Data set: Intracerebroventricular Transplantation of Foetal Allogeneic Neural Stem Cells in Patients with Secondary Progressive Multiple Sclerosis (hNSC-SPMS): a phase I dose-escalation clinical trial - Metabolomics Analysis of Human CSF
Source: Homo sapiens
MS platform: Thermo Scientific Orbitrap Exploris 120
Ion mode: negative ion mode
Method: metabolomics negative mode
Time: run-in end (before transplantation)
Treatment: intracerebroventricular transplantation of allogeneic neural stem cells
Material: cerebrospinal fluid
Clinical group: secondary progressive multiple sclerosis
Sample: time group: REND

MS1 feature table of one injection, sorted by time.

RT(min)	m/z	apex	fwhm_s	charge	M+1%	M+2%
2.97	160.943	8.3e4	7	-	-	-
2.97	392.317	7.6e4	6	-	-	-
2.97	133.992	6.6e4	4	-	-	-
2.97	367.262	1.0e6	7	-	-	-
2.97	391.306	7.3e5	7	-	-	-
2.97	844.607	3.2e5	8	-	-	-
2.97	127.001	2.2e5	8	-	-	-
2.97	804.576	1.6e5	2	-	-	-
2.97	873.143	1.0e5	1	-	-	-
2.97	449.061	8.0e4	3	-	-	-
2.97	587.107	7.8e4	2	-	-	-
2.97	158.912	7.4e4	3	-	-	-
2.97	214.859	7.2e4	6	-	-	-
2.97	147.019	7.0e4	6	-	-	-
2.97	207.106	6.6e4	7	-	-	-
2.98	445.085	4.2e5	2	1	28	23
2.98	803.106	4.1e5	12	-	-	-
2.98	99.926	3.8e5	6	-	-	-
2.98	447.064	3.0e5	3	-	-	-
2.98	241.039	1.9e5	2	-	-	-
2.98	161.914	1.5e5	7	-	-	-
2.98	377.299	9.9e4	2	-	-	-
2.98	301.023	8.5e4	3	-	-	-
2.98	645.130	8.0e4	5	1	55	-
2.98	707.077	7.7e4	1	-	-	-
2.98	431.069	6.9e4	3	-	-	-
2.98	957.121	6.3e4	6	-	-	-
2.98	903.524	6.2e4	5	-	-	-
2.98	721.128	1.0e6	2	1	61	84
2.98	371.066	9.9e5	2	1	21	13
2.98	132.868	7.9e5	2	-	-	-
2.98	731.156	2.2e5	1	-	-	-
2.98	135.971	1.9e5	8	-	-	-
2.98	315.058	1.4e5	2	-	-	-
2.98	117.933	1.3e5	3	-	-	-
2.98	876.506	1.2e5	8	-	-	-
2.98	225.008	9.4e4	4	-	-	-
2.98	212.979	8.6e4	4	-	-	-
2.98	357.014	7.7e4	4	-	-	-
2.98	537.416	6.9e4	1	-	-	-
2.99	415.307	1.1e6	3	1	31	-
2.99	748.146	4.2e5	2	1	61	41
2.99	391.262	4.2e5	3	-	-	-
2.99	209.013	1.8e5	2	-	-	-
2.99	393.259	1.2e5	3	-	-	-
2.99	160.038	1.1e5	8	-	-	-
2.99	298.156	8.0e4	5	-	-	-
2.99	507.085	7.3e4	2	-	-	-
2.99	817.158	6.3e4	2	-	-	-
2.99	653.144	1.9e5	3	1	63	-
3.00	80.002	7.0e4	4	-	-	-
3.00	653.089	6.3e4	4	-	-	-
3.00	134.865	4.9e5	27	-	-	-
3.00	267.233	4.8e5	3	1	26	-
3.00	801.108	4.8e5	4	1	77	-
3.00	401.291	2.7e5	3	-	-	-
3.00	773.205	1.4e5	3	1	57	49
3.00	869.162	7.7e4	5	-	-	-
3.00	525.112	7.2e4	2	-	-	-
3.00	954.123	1.8e5	6	-	-	-
3.00	392.265	1.1e5	2	-	-	-
3.00	809.163	8.4e4	3	1	68	-
3.00	594.375	7.7e4	2	-	-	-
3.01	132.868	8.2e5	1	-	-	-
3.01	248.080	3.6e5	21	-	-	-
3.01	771.188	9.3e4	2	1	60	-
3.01	361.260	8.3e4	6	-	-	-
3.01	870.164	7.2e4	4	-	-	-
3.01	655.141	6.9e4	5	-	-	-
3.01	403.306	6.5e5	2	1	35	-
3.01	379.262	2.6e5	2	1	27	44
3.01	167.837	9.0e4	3	-	-	-
3.01	795.147	7.8e4	1	-	-	-
3.01	255.088	7.4e4	5	-	-	-
3.01	256.846	6.6e4	5	-	-	-
3.02	857.093	4.1e5	2	1	68	71
3.02	727.179	2.6e5	2	1	61	-
3.02	726.178	2.5e5	3	-	-	-
3.02	579.070	1.0e5	1	-	-	-
3.02	537.383	9.2e4	4	-	-	-
3.02	956.122	7.4e4	5	-	-	-
3.02	146.035	7.0e4	6	-	-	-
3.02	707.076	6.7e4	1	-	-	-
3.02	136.863	1.8e5	3	-	-	-
3.02	168.989	9.2e4	2	-	-	-
3.03	241.073	1.0e5	2	-	-	-
3.03	304.964	3.6e5	2	-	-	-
3.03	510.065	2.3e5	2	-	-	-
3.03	604.087	2.0e5	2	-	-	-
3.03	599.060	2.0e5	2	-	-	-
3.03	125.900	1.5e5	7	-	-	-
3.03	453.037	1.3e5	2	-	-	-
3.03	726.126	1.1e5	2	-	-	-
3.03	700.147	1.1e5	1	-	-	-
3.03	599.114	8.2e4	2	-	-	-
3.04	539.093	3.9e5	2	1	36	33
3.04	727.075	2.6e5	2	1	61	-
3.04	725.126	1.3e5	2	-	-	-
3.04	511.062	1.3e5	2	-	-	-
3.04	110.976	9.0e4	8	-	-	-
3.04	135.945	6.2e4	4	-	-	-
3.04	437.025	1.3e5	2	-	-	-
3.04	696.149	1.2e5	2	-	-	-
3.04	579.042	1.1e5	1	-	-	-
3.04	747.115	1.0e5	2	-	-	-
3.05	509.064	6.7e5	2	-	-	-
3.05	567.088	4.7e5	2	1	39	38
3.05	603.086	3.0e5	2	-	-	-
3.05	82.954	1.6e5	7	-	-	-
3.05	884.112	1.5e5	3	-	-	-
3.05	699.148	1.3e5	2	-	-	-
3.05	732.135	8.9e4	2	-	-	-
3.05	788.144	7.3e4	2	-	-	-
3.05	750.127	2.9e5	3	1	61	54
3.05	701.165	2.1e5	2	1	70	-
3.05	655.068	1.7e5	3	1	56	-
3.05	805.066	1.5e5	3	1	73	-
3.05	871.144	9.7e4	4	-	-	-
3.05	297.047	8.9e5	11	-	-	-
3.05	821.116	5.4e5	2	1	67	54
3.05	688.113	4.0e5	3	1	35	-
3.05	661.125	2.5e5	1	1	68	80
3.05	664.123	2.1e5	1	-	-	-
3.05	786.143	2.0e5	1	-	-	-
3.05	953.123	1.8e5	8	-	-	-
3.05	160.937	1.8e5	5	-	-	-
3.05	804.576	1.6e5	1	-	-	-
3.05	955.121	1.5e5	9	1	72	-
3.05	653.088	1.2e5	3	-	-	-
3.05	873.143	1.2e5	3	-	-	-
3.05	875.143	1.2e5	1	-	-	-
3.05	897.153	1.1e5	4	-	-	-
3.05	867.187	1.0e5	2	-	-	-
3.05	821.566	8.5e4	6	-	-	-
3.05	817.136	8.2e4	2	-	-	-
3.05	713.111	7.4e4	2	-	-	-
3.06	91.022	4.2e5	2	-	-	-
3.06	919.058	1.6e5	2	-	-	-
3.06	917.060	1.1e5	1	-	-	-
3.06	340.203	1.1e5	9	-	-	-
3.06	776.166	1.1e5	2	-	-	-
3.06	349.055	7.3e4	8	-	-	-
3.06	579.070	2.7e5	3	-	-	-
3.06	881.083	1.8e5	1	1	78	76
3.06	759.170	1.3e5	3	-	-	-
3.06	822.166	1.0e5	3	-	-	-
3.06	830.592	9.0e4	5	-	-	-
3.06	403.325	7.8e4	8	-	-	-
3.06	825.114	7.6e4	2	-	-	-
3.06	711.071	7.2e4	2	-	-	-
3.07	811.142	1.2e6	3	1	71	85
3.07	65.015	5.7e5	5	-	-	-
3.07	795.147	3.8e5	3	1	60	88
3.07	707.077	3.2e5	2	1	53	58
3.07	838.161	3.1e5	2	-	-	-
3.07	839.162	2.7e5	2	1	64	-
3.07	893.101	1.6e5	3	1	77	66
3.07	810.131	1.3e5	2	-	-	-
3.07	775.165	1.1e5	2	-	-	-
3.07	507.030	7.5e4	2	-	-	-
3.07	846.618	6.5e4	5	-	-	-
3.07	949.142	6.3e4	1	-	-	-
3.07	669.121	8.8e5	3	1	63	35
3.07	94.981	1.6e5	19	-	-	-
3.07	119.933	8.6e4	15	-	-	-
3.08	126.905	6.6e5	22	-	-	-
3.08	654.088	8.4e4	3	-	-	-
3.08	535.413	7.3e4	4	-	-	-
3.08	431.033	1.4e5	2	-	-	-
3.08	869.164	1.2e5	7	-	-	-
3.08	581.068	9.0e4	2	-	-	-
3.08	534.355	6.8e4	5	-	-	-
3.09	524.112	1.9e5	11	-	-	-
3.09	523.133	1.5e5	11	-	-	-
3.09	823.167	9.5e4	2	-	-	-
3.09	799.144	8.6e4	3	-	-	-
3.09	372.294	7.9e4	6	-	-	-
3.09	705.116	7.0e4	3	-	-	-
3.09	795.550	6.6e4	7	-	-	-
3.09	523.062	1.4e5	2	-	-	-
3.09	240.081	9.4e4	1	-	-	-
3.09	703.118	8.6e4	3	-	-	-
3.09	389.077	6.8e4	9	-	-	-
3.09	149.061	6.7e4	10	-	-	-
3.09	160.937	1.5e5	2	-	-	-
3.09	366.222	9.7e4	3	-	-	-
3.09	227.202	8.8e4	8	-	-	-
3.09	316.075	6.7e4	11	-	-	-
3.09	71.014	6.4e4	3	-	-	-
3.10	132.868	8.0e5	6	-	-	-
3.10	391.306	6.8e5	11	1	27	-
3.10	221.121	6.2e5	11	-	-	-
3.10	445.139	3.8e5	2	1	26	16
3.10	745.118	1.8e5	2	1	60	56
3.10	157.123	1.0e5	2	-	-	-
3.10	126.936	8.7e4	5	-	-	-
3.10	371.138	7.5e4	8	-	-	-
3.10	367.215	6.2e4	2	-	-	-
3.10	731.067	1.2e6	2	1	50	42
3.10	857.093	8.8e5	2	1	72	90
